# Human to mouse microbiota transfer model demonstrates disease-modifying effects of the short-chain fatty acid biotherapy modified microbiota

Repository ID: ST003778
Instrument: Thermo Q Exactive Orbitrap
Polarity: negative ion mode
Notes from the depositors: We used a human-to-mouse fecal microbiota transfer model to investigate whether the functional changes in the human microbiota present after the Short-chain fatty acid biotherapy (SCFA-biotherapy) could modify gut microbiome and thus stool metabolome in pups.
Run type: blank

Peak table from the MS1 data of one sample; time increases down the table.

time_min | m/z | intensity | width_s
28.10 | 262.907 | 1.0e5 | 23
28.10 | 122.025 | 5.9e4 | 43
28.10 | 251.148 | 4.6e4 | 20
28.12 | 118.041 | 5.0e4 | 7
28.13 | 312.914 | 1.4e5 | 42
28.13 | 416.841 | 9.3e4 | 20
28.13 | 101.989 | 5.0e4 | 27
28.15 | 248.080 | 5.4e4 | 8
28.16 | 394.851 | 8.6e4 | 22
28.16 | 506.832 | 8.4e4 | 29
28.16 | 220.179 | 6.1e4 | 17
28.16 | 243.196 | 5.6e4 | 11
28.16 | 451.393 | 5.5e4 | 6
28.16 | 500.817 | 5.4e4 | 10
28.16 | 100.989 | 5.1e4 | 16
28.16 | 145.984 | 4.5e4 | 8
28.18 | 127.897 | 1.1e5 | 54
28.18 | 143.071 | 5.6e4 | 22
28.19 | 513.288 | 5.6e4 | 30
28.19 | 763.471 | 5.1e4 | 11
28.19 | 125.036 | 3.6e4 | 7
28.21 | 534.256 | 1.1e5 | 25
28.21 | 214.833 | 8.6e4 | 17
28.21 | 144.981 | 5.2e4 | 10
28.22 | 716.472 | 5.3e4 | 18
28.22 | 235.133 | 4.2e4 | 7
28.24 | 846.461 | 4.6e4 | 9
28.26 | 132.868 | 1.1e5 | 23
28.26 | 96.960 | 8.7e4 | 17
28.26 | 249.150 | 5.5e4 | 35
28.26 | 135.045 | 5.2e4 | 16
28.26 | 142.051 | 4.7e4 | 26
28.26 | 247.938 | 4.6e4 | 7
28.26 | 138.056 | 3.9e4 | 8
28.27 | 966.664 | 4.3e4 | 9
28.29 | 286.079 | 6.9e4 | 8
28.29 | 163.113 | 4.8e4 | 37
28.29 | 287.162 | 4.8e4 | 11
28.29 | 119.050 | 4.4e4 | 16
28.29 | 130.041 | 4.3e4 | 12
